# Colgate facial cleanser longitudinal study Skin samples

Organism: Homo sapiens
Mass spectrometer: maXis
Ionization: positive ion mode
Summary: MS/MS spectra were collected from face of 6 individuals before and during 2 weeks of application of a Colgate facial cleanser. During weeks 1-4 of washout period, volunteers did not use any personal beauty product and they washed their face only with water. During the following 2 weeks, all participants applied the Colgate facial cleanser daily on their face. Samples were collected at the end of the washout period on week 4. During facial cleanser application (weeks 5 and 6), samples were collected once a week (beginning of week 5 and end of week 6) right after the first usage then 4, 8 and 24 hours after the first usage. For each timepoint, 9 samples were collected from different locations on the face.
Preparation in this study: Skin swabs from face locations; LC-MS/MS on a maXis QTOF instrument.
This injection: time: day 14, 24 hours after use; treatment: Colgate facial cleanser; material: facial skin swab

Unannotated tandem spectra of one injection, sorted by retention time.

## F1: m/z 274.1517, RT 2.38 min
dominant [> 70 %]:
202.089
major [30–70 %]:
81.068, 126.078, 130.071, 152.111, 155.142, 156.083, 159.089, 165.092, 231.108, 233.086, 241.142, 257.133, 258.082

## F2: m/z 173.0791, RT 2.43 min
dominant [> 70 %]:
173.079
minor [10–30 %]:
113.100, 128.099, 137.057, 150.015, 150.993, 156.030, 157.085
trace [≤ 10 %]:
132.101

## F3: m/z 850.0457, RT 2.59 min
dominant [> 70 %]:
808.004
minor [10–30 %]:
675.982, 809.001, 850.057
trace [≤ 10 %]:
213.975, 243.937, 317.941, 322.168, 495.236, 539.171, 605.223, 655.989, 721.176, 809.994

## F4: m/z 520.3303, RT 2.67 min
dominant [> 70 %]:
520.338
major [30–70 %]:
503.308
minor [10–30 %]:
89.061, 133.084, 329.173, 459.279, 504.311
trace [≤ 10 %]:
193.097, 299.156, 314.068, 318.170, 363.131, 505.327, 509.988

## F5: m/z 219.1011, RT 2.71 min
dominant [> 70 %]:
131.084, 189.095
major [30–70 %]:
101.063, 141.102, 157.062, 170.081, 174.068, 175.077, 201.099, 204.077
minor [10–30 %]:
180.013, 184.109, 185.809, 187.097

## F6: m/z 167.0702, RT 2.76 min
dominant [> 70 %]:
167.067
minor [10–30 %]:
108.049, 151.088, 162.001
trace [≤ 10 %]:
75.983

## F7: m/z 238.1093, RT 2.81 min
dominant [> 70 %]:
192.102
minor [10–30 %]:
120.083, 166.087, 238.106
trace [≤ 10 %]:
141.090, 155.109, 175.108, 177.116, 182.123, 183.030, 187.045, 191.105, 201.089, 220.094

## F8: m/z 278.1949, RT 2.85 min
dominant [> 70 %]:
243.159
major [30–70 %]:
149.022, 173.045, 261.243
minor [10–30 %]:
89.047, 109.064, 111.041, 143.107, 172.049, 189.101, 219.211, 244.168, 259.148, 260.117

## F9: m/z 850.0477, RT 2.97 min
dominant [> 70 %]:
807.996
minor [10–30 %]:
267.158, 675.984, 809.015, 850.041
trace [≤ 10 %]:
173.068, 179.076, 181.051, 291.937, 298.904, 319.934, 500.996, 603.210, 676.981

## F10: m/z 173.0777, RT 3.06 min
dominant [> 70 %]:
173.081
minor [10–30 %]:
145.066
trace [≤ 10 %]:
98.001, 115.055, 117.066, 131.026, 150.016

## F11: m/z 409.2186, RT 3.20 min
dominant [> 70 %]:
373.219, 389.237, 391.194, 407.203
major [30–70 %]:
151.047, 161.059, 189.068, 197.118, 234.143, 272.157, 316.199, 340.229, 345.174, 390.203

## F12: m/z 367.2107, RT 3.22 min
dominant [> 70 %]:
367.214
minor [10–30 %]:
365.197
trace [≤ 10 %]:
99.037, 139.108, 145.090, 161.100, 177.092, 185.084, 189.053, 245.117, 301.166, 306.221, 350.162, 365.138

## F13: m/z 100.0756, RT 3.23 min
dominant [> 70 %]:
100.076
minor [10–30 %]:
100.112

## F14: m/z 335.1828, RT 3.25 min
dominant [> 70 %]:
335.181
minor [10–30 %]:
141.088, 145.087, 250.110
trace [≤ 10 %]:
109.067, 143.106, 183.114, 199.144, 203.011, 222.087, 234.081, 263.191, 298.211, 333.137

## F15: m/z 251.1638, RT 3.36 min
dominant [> 70 %]:
251.161
minor [10–30 %]:
95.092, 134.102, 155.979, 159.115, 177.110, 187.110, 217.060
trace [≤ 10 %]:
135.084, 191.072, 197.135, 198.115, 217.162, 233.100

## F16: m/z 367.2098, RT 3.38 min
dominant [> 70 %]:
367.212
major [30–70 %]:
251.130
minor [10–30 %]:
252.129, 309.169, 365.195
trace [≤ 10 %]:
166.052, 275.135, 279.154, 291.165, 293.133, 313.150, 349.163, 349.194, 365.228

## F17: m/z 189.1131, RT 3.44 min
dominant [> 70 %]:
189.114
minor [10–30 %]:
110.072, 170.987, 173.139
trace [≤ 10 %]:
108.926, 111.080, 166.963, 171.096, 184.990

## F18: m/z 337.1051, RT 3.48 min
dominant [> 70 %]:
337.102
minor [10–30 %]:
245.065, 275.160, 335.185
trace [≤ 10 %]:
107.051, 129.100, 141.093, 160.102, 173.127, 179.109, 235.126, 301.135, 317.168, 318.299

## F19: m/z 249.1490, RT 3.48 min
dominant [> 70 %]:
249.146
minor [10–30 %]:
109.064, 109.100, 231.134
trace [≤ 10 %]:
105.066, 161.052, 171.145, 189.158, 190.092, 202.125, 203.145, 207.131

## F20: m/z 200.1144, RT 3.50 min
dominant [> 70 %]:
91.040
major [30–70 %]:
153.093, 164.148, 181.127
minor [10–30 %]:
111.080, 167.035, 174.995, 181.079
trace [≤ 10 %]:
97.963

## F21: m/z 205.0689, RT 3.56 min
dominant [> 70 %]:
99.004
major [30–70 %]:
93.068
minor [10–30 %]:
157.044, 174.069, 175.019, 175.062, 182.010, 187.035, 187.129, 188.126
trace [≤ 10 %]:
83.082, 177.152

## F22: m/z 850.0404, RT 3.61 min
dominant [> 70 %]:
808.005
major [30–70 %]:
850.042
minor [10–30 %]:
563.956, 675.966, 808.999
trace [≤ 10 %]:
121.098, 177.121, 230.904, 237.090, 289.008, 299.931, 321.926, 413.926, 523.943

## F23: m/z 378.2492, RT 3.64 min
dominant [> 70 %]:
343.208, 344.220
major [30–70 %]:
101.068, 151.024, 171.097, 179.125, 209.156, 215.133, 225.130, 320.169, 343.173, 345.201, 347.192, 362.201

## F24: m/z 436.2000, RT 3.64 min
dominant [> 70 %]:
167.076, 205.087, 265.108, 401.158
major [30–70 %]:
101.059, 173.093, 183.106, 219.098, 236.100, 266.114, 271.092
minor [10–30 %]:
174.067, 206.092, 235.104

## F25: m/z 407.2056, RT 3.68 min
dominant [> 70 %]:
251.124
minor [10–30 %]:
137.092, 173.080, 181.125, 187.113, 233.109, 256.021, 263.154, 265.129, 277.160, 307.161, 366.007, 389.189, 405.213

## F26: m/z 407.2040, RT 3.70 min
dominant [> 70 %]:
407.201
major [30–70 %]:
251.126
minor [10–30 %]:
141.090, 405.188, 405.237
trace [≤ 10 %]:
99.042, 182.110, 192.115, 211.139, 227.144, 242.050, 289.141, 373.190, 391.345

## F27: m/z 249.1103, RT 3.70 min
dominant [> 70 %]:
249.114
minor [10–30 %]:
101.057, 163.116
trace [≤ 10 %]:
171.102, 172.136, 175.074, 185.082, 191.178, 240.060, 242.178

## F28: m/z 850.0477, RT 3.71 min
dominant [> 70 %]:
808.007
major [30–70 %]:
850.045
minor [10–30 %]:
675.989, 808.983
trace [≤ 10 %]:
163.080, 177.120, 219.105, 247.104, 319.925, 365.211, 369.151, 451.950, 694.000, 809.036

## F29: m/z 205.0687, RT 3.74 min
dominant [> 70 %]:
99.005, 175.022
major [30–70 %]:
157.046
minor [10–30 %]:
189.103
trace [≤ 10 %]:
158.095

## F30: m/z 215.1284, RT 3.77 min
dominant [> 70 %]:
95.082, 161.097
major [30–70 %]:
116.072, 139.037, 197.125, 199.127
minor [10–30 %]:
96.091

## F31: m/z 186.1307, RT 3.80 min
dominant [> 70 %]:
186.131
major [30–70 %]:
163.114
minor [10–30 %]:
95.013, 109.106, 113.059, 143.957, 149.096, 167.068, 167.107, 168.098, 169.102

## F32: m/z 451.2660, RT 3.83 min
dominant [> 70 %]:
451.271
minor [10–30 %]:
131.067, 187.114, 209.163, 217.135, 267.160, 309.174, 312.123, 313.131, 333.169, 337.186, 363.222, 408.246, 449.243

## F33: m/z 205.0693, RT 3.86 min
dominant [> 70 %]:
99.004, 205.071
major [30–70 %]:
175.017
minor [10–30 %]:
83.090, 97.065, 100.011, 112.086, 157.069, 174.059, 189.128
trace [≤ 10 %]:
158.119, 181.036, 200.892

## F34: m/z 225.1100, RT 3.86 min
dominant [> 70 %]:
225.114
minor [10–30 %]:
81.070, 105.071, 137.135, 207.146
trace [≤ 10 %]:
121.098, 163.099, 165.127, 167.107

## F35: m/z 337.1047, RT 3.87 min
dominant [> 70 %]:
335.181
major [30–70 %]:
99.047, 109.063, 125.065, 161.127, 184.070, 207.094, 213.181, 243.069, 272.199, 296.017, 301.180, 319.184
minor [10–30 %]:
161.096

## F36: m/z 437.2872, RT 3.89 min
dominant [> 70 %]:
437.290
minor [10–30 %]:
435.239, 435.276
trace [≤ 10 %]:
133.083, 167.143, 168.075, 173.109, 179.104, 189.094, 265.106, 289.115, 304.173, 307.126, 375.286

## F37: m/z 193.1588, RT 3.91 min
dominant [> 70 %]:
93.071, 123.042, 133.102, 175.156
major [30–70 %]:
135.122, 136.122, 137.092, 161.062

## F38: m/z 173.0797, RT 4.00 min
dominant [> 70 %]:
173.079
minor [10–30 %]:
130.018, 155.103
trace [≤ 10 %]:
154.085

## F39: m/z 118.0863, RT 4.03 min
dominant [> 70 %]:
118.084
minor [10–30 %]:
117.072, 117.980, 118.065

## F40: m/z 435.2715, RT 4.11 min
dominant [> 70 %]:
435.268
minor [10–30 %]:
167.071, 401.216, 433.246
trace [≤ 10 %]:
155.072, 159.123, 177.091, 209.119, 214.111, 227.132, 245.140, 317.212, 415.239, 417.280

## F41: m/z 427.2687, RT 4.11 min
dominant [> 70 %]:
155.105, 163.112, 211.101, 377.268, 391.246
major [30–70 %]:
126.098, 186.092, 192.081, 213.130, 217.132, 226.167, 242.152, 295.195, 410.241

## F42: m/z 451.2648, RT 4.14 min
dominant [> 70 %]:
451.263
major [30–70 %]:
449.259
minor [10–30 %]:
95.087, 233.104, 249.147, 257.139, 293.125, 307.150, 309.161, 323.156, 341.255, 393.216
trace [≤ 10 %]:
135.077, 351.211

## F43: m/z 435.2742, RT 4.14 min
dominant [> 70 %]:
435.272
trace [≤ 10 %]:
109.064, 163.081, 210.081, 213.112, 213.151, 313.945, 381.275, 383.234, 401.225, 416.271, 417.255, 433.225, 433.257

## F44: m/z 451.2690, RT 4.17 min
dominant [> 70 %]:
449.256
major [30–70 %]:
135.116, 168.110, 179.124, 203.107, 259.178, 264.201, 313.194, 335.147, 363.259, 381.243, 431.252, 433.257, 434.288

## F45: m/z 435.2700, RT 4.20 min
dominant [> 70 %]:
435.273
minor [10–30 %]:
417.255, 433.221, 433.259
trace [≤ 10 %]:
139.115, 155.089, 169.127, 175.074, 179.069, 209.082, 235.101, 328.068, 399.189, 415.252

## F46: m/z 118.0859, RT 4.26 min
dominant [> 70 %]:
118.087
minor [10–30 %]:
118.122
trace [≤ 10 %]:
118.066, 118.197, 118.384

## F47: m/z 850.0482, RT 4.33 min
dominant [> 70 %]:
807.998
major [30–70 %]:
850.052
minor [10–30 %]:
675.994, 809.005
trace [≤ 10 %]:
207.067, 224.917, 317.940, 359.949, 441.984, 451.964, 469.252, 561.967, 563.958, 765.957

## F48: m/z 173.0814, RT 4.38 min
dominant [> 70 %]:
173.080
minor [10–30 %]:
92.058, 109.102, 126.977
trace [≤ 10 %]:
143.087

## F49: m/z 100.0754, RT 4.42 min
dominant [> 70 %]:
100.075
minor [10–30 %]:
100.110

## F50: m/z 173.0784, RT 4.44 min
dominant [> 70 %]:
173.077
minor [10–30 %]:
150.027

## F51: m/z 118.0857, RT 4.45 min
dominant [> 70 %]:
107.943, 112.998

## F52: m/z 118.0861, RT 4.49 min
dominant [> 70 %]:
118.086
minor [10–30 %]:
99.083

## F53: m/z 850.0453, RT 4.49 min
dominant [> 70 %]:
807.993
major [30–70 %]:
850.050
minor [10–30 %]:
563.976, 675.993, 809.023
trace [≤ 10 %]:
175.993, 182.082, 191.071, 253.060, 609.169, 635.963, 677.008, 808.969, 848.422

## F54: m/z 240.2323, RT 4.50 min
dominant [> 70 %]:
240.234
minor [10–30 %]:
135.067, 139.113, 163.113, 164.085, 181.126, 210.122, 221.152, 222.193, 223.210

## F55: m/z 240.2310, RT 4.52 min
dominant [> 70 %]:
240.235
minor [10–30 %]:
95.083, 111.114, 135.062, 217.094
trace [≤ 10 %]:
85.009, 109.028, 117.094, 163.075, 166.804, 213.106, 223.129, 223.200

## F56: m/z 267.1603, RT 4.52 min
dominant [> 70 %]:
95.040, 99.044, 124.070, 249.142
major [30–70 %]:
81.068, 129.054, 227.192, 240.060, 249.224, 251.160

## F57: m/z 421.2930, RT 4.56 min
dominant [> 70 %]:
421.288
minor [10–30 %]:
264.123, 419.240
trace [≤ 10 %]:
90.992, 125.093, 183.061, 186.093, 255.223, 271.182, 309.141, 363.182, 403.275, 404.286, 413.695

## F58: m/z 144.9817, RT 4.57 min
dominant [> 70 %]:
121.965

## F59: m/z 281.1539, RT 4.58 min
dominant [> 70 %]:
211.076
major [30–70 %]:
107.052, 107.072, 117.069, 123.044, 133.070, 141.074, 143.083, 149.025, 163.072, 197.059, 199.077, 265.148, 265.178

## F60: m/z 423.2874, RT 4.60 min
dominant [> 70 %]:
240.234
minor [10–30 %]:
127.078, 241.230, 421.246, 421.292
trace [≤ 10 %]:
99.043, 165.102, 167.072, 183.105, 233.109, 365.289, 366.757, 407.275, 421.215

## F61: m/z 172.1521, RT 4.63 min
dominant [> 70 %]:
128.106, 172.150
major [30–70 %]:
142.121, 156.136
minor [10–30 %]:
114.095, 132.102, 140.105, 143.125, 154.119, 155.129, 168.135, 170.153

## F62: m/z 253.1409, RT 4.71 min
dominant [> 70 %]:
253.144
minor [10–30 %]:
113.060, 153.021, 161.124, 183.175, 185.144, 192.099, 193.082, 207.109, 235.170, 236.164, 237.228
trace [≤ 10 %]:
209.156, 232.966

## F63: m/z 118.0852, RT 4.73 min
dominant [> 70 %]:
118.086
minor [10–30 %]:
117.052
trace [≤ 10 %]:
118.003

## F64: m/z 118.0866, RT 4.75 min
dominant [> 70 %]:
118.086
minor [10–30 %]:
117.089, 118.065

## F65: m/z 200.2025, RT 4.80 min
dominant [> 70 %]:
200.199
major [30–70 %]:
91.041
minor [10–30 %]:
107.085, 171.122

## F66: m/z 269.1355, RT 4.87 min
dominant [> 70 %]:
269.132
minor [10–30 %]:
96.086, 111.109, 127.074, 137.131, 155.104, 159.118, 167.150, 213.178, 230.219, 233.138, 245.981, 251.242, 267.150

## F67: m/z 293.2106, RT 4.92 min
dominant [> 70 %]:
95.080, 135.047, 149.099, 159.121, 177.093, 191.147, 207.142, 220.099, 275.125, 275.202, 277.216, 291.244
major [30–70 %]:
257.147, 275.158

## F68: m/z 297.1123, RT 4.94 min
dominant [> 70 %]:
297.108
major [30–70 %]:
257.246
minor [10–30 %]:
101.057, 111.117, 145.087, 167.097, 181.159, 219.204, 261.194, 277.211, 278.226, 279.193, 279.227, 280.259

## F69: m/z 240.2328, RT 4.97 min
dominant [> 70 %]:
240.235
minor [10–30 %]:
155.074, 159.121, 181.124
trace [≤ 10 %]:
87.077, 100.087, 109.096, 163.054, 163.079, 173.082, 183.172, 211.137, 221.191, 229.071

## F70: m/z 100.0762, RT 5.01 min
dominant [> 70 %]:
100.075
major [30–70 %]:
100.041
minor [10–30 %]:
100.109

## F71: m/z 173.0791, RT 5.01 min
dominant [> 70 %]:
173.079
trace [≤ 10 %]:
116.001, 145.128, 150.996, 153.000, 153.949, 156.062

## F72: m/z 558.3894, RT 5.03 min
dominant [> 70 %]:
171.139, 558.388
major [30–70 %]:
95.051
minor [10–30 %]:
133.084, 137.099, 171.119, 181.089, 233.183, 255.239, 289.180, 300.157, 467.309, 541.373, 556.372

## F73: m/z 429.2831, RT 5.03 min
dominant [> 70 %]:
254.247, 429.278
major [30–70 %]:
298.274
minor [10–30 %]:
99.066, 153.058, 165.093, 176.115, 184.129, 204.130, 225.099, 241.151, 251.168, 267.157, 377.287

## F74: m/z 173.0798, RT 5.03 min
dominant [> 70 %]:
173.078
minor [10–30 %]:
97.065

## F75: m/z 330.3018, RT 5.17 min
dominant [> 70 %]:
294.281
major [30–70 %]:
120.954, 264.266, 295.230
minor [10–30 %]:
112.081, 149.062, 203.121, 234.236, 275.147, 282.133, 293.202, 295.281, 311.209, 312.287

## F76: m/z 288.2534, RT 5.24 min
dominant [> 70 %]:
288.256
major [30–70 %]:
106.088, 227.203
minor [10–30 %]:
270.241, 271.252
trace [≤ 10 %]:
88.069, 91.054, 123.119, 125.094, 159.081, 211.099, 269.182, 271.166, 286.290

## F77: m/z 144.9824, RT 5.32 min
dominant [> 70 %]:
121.968, 144.981
minor [10–30 %]:
128.084

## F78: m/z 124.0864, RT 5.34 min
dominant [> 70 %]:
124.089
minor [10–30 %]:
75.025
trace [≤ 10 %]:
120.975

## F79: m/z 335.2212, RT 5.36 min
dominant [> 70 %]:
335.218
minor [10–30 %]:
85.030, 103.073, 171.132, 206.125, 319.216
trace [≤ 10 %]:
85.059, 149.058, 161.132, 179.144, 273.224, 277.183, 291.189, 316.223

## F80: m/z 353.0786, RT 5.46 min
dominant [> 70 %]:
353.082
major [30–70 %]:
101.062, 133.100, 167.106, 255.161, 309.130
minor [10–30 %]:
93.068, 181.091, 183.113, 245.222, 291.231, 292.194, 351.204, 351.223

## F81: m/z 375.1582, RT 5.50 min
dominant [> 70 %]:
149.058
major [30–70 %]:
185.120, 239.168, 293.218
minor [10–30 %]:
147.120, 211.139, 249.146, 253.210, 315.192, 317.203, 323.252, 339.253, 373.201, 373.227

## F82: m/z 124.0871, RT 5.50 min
dominant [> 70 %]:
124.089
minor [10–30 %]:
106.031

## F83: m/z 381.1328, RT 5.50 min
dominant [> 70 %]:
379.247, 381.134
major [30–70 %]:
173.020
minor [10–30 %]:
89.059, 105.077, 107.083, 125.098, 189.126, 203.133, 237.083, 267.137, 283.238, 362.278, 379.305

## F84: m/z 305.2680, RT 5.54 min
dominant [> 70 %]:
151.098
major [30–70 %]:
305.271
minor [10–30 %]:
89.058, 133.086
trace [≤ 10 %]:
85.098, 99.115, 107.070, 155.183, 158.105, 183.109, 191.105, 197.080, 199.208, 243.238

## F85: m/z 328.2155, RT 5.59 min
dominant [> 70 %]:
231.230, 248.255
major [30–70 %]:
95.087, 232.239, 268.261
minor [10–30 %]:
113.091, 127.115, 151.152, 169.199, 170.209, 195.138, 249.257, 286.291, 326.346

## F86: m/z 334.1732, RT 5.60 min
dominant [> 70 %]:
253.216
major [30–70 %]:
332.316
minor [10–30 %]:
315.237
trace [≤ 10 %]:
99.043, 107.050, 254.215, 257.150, 281.241, 285.290, 296.305, 297.264, 299.246, 300.266, 317.234

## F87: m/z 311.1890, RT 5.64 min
dominant [> 70 %]:
293.215
major [30–70 %]:
294.216
minor [10–30 %]:
97.100, 268.262
trace [≤ 10 %]:
95.086, 99.114, 123.078, 145.106, 170.202, 193.115, 197.136, 275.207, 277.213, 279.231

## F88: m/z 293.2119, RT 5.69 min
dominant [> 70 %]:
293.214
major [30–70 %]:
291.241
minor [10–30 %]:
137.134, 151.099, 291.199
trace [≤ 10 %]:
101.076, 108.084, 109.092, 111.120, 163.117, 177.129, 177.171, 208.060, 241.169

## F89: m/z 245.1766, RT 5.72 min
dominant [> 70 %]:
217.142
major [30–70 %]:
124.083, 125.098
minor [10–30 %]:
97.100, 135.119, 153.088, 171.129, 181.119, 183.169, 218.154
trace [≤ 10 %]:
147.111, 217.906

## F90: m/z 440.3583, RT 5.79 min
dominant [> 70 %]:
423.329
major [30–70 %]:
424.335, 440.355
minor [10–30 %]:
83.047, 133.085, 177.108, 186.074, 229.215, 234.152, 283.180, 290.236, 297.240, 341.271, 399.184

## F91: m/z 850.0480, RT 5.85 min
dominant [> 70 %]:
808.000
major [30–70 %]:
850.045
minor [10–30 %]:
563.963, 675.975, 808.995
trace [≤ 10 %]:
236.958, 299.932, 317.941, 411.949, 431.942, 437.190, 451.952, 543.956, 583.966
